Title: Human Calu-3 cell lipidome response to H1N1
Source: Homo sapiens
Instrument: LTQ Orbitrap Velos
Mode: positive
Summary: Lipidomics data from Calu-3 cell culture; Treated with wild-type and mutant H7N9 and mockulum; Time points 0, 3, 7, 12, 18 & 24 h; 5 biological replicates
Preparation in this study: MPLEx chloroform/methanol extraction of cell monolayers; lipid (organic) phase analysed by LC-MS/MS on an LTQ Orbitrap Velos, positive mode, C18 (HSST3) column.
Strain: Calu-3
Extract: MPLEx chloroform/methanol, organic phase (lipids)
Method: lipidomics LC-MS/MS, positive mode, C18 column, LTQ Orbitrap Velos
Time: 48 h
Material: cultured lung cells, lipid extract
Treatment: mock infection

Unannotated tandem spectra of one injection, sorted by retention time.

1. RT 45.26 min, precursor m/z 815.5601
> (184.018, 812)
> (329.308, 204)
> (441.299, 243)
> (506.184, 193)
> (621.423, 231)
> (632.571, 246)
> (668.482, 213)
> (669.587, 268)
> (703.177, 243)
> (715.382, 187)
> (717.451, 455)
> (756.515, 906)
> (797.738, 999)
> (798.430, 313)

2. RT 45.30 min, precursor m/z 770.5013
> (184.071, 217)
> (219.171, 8)
> (334.172, 92)
> (552.335, 250)
> (770.499, 999)

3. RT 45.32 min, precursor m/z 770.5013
> (334.202, 161)
> (552.337, 999)

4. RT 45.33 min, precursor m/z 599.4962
> (91.053, 245)
> (93.069, 162)
> (95.084, 439)
> (105.069, 230)
> (107.084, 103)
> (109.100, 238)
> (119.084, 280)
> (121.100, 115)
> (123.115, 130)
> (131.084, 118)
> (133.099, 214)
> (203.176, 217)
> (313.269, 999)
> (599.495, 337)

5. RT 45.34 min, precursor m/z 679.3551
> (184.071, 999)
> (185.074, 344)
> (186.075, 328)
> (187.079, 86)
> (537.127, 104)
> (621.339, 88)

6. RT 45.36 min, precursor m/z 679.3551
> (184.052, 999)
> (185.118, 462)
> (186.017, 414)
> (186.965, 122)
> (498.563, 128)
> (517.597, 90)
> (537.241, 507)
> (568.549, 155)
> (613.094, 88)
> (620.188, 100)
> (621.475, 929)
> (660.626, 408)
> (661.539, 572)
> (662.671, 231)

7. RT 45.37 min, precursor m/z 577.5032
> (93.069, 179)
> (95.084, 999)
> (96.088, 303)
> (97.100, 331)
> (107.084, 177)
> (109.100, 622)
> (110.103, 203)
> (121.100, 460)
> (122.103, 167)
> (123.115, 408)
> (135.115, 409)
> (137.130, 187)
> (149.130, 185)
> (577.503, 769)

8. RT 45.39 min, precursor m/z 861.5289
> (115.954, 70)
> (124.997, 59)
> (158.170, 63)
> (184.071, 999)
> (185.074, 149)
> (356.901, 61)
> (405.746, 62)
> (646.073, 57)
> (678.308, 62)
> (699.483, 76)
> (700.360, 58)
> (703.290, 58)
> (762.961, 61)
> (861.539, 112)

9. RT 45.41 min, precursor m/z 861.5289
> (183.985, 105)
> (518.422, 127)
> (523.147, 156)
> (531.360, 100)
> (599.689, 106)
> (600.720, 328)
> (601.603, 999)
> (738.469, 106)
> (776.744, 145)
> (799.685, 108)
> (801.614, 121)
> (802.721, 371)
> (843.559, 467)
> (850.184, 230)

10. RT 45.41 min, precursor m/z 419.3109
> (91.117, 30)
> (111.840, 31)
> (117.068, 78)
> (121.041, 31)
> (123.077, 40)
> (135.079, 37)
> (149.021, 999)
> (169.016, 33)
> (224.048, 39)

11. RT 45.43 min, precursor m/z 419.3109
> (127.059, 395)
> (148.988, 139)
> (261.252, 39)
> (275.098, 999)
> (293.152, 341)
> (401.470, 156)
> (402.330, 33)

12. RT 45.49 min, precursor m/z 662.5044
> (184.006, 999)
> (252.113, 34)
> (499.079, 34)
> (550.420, 48)
> (644.308, 101)
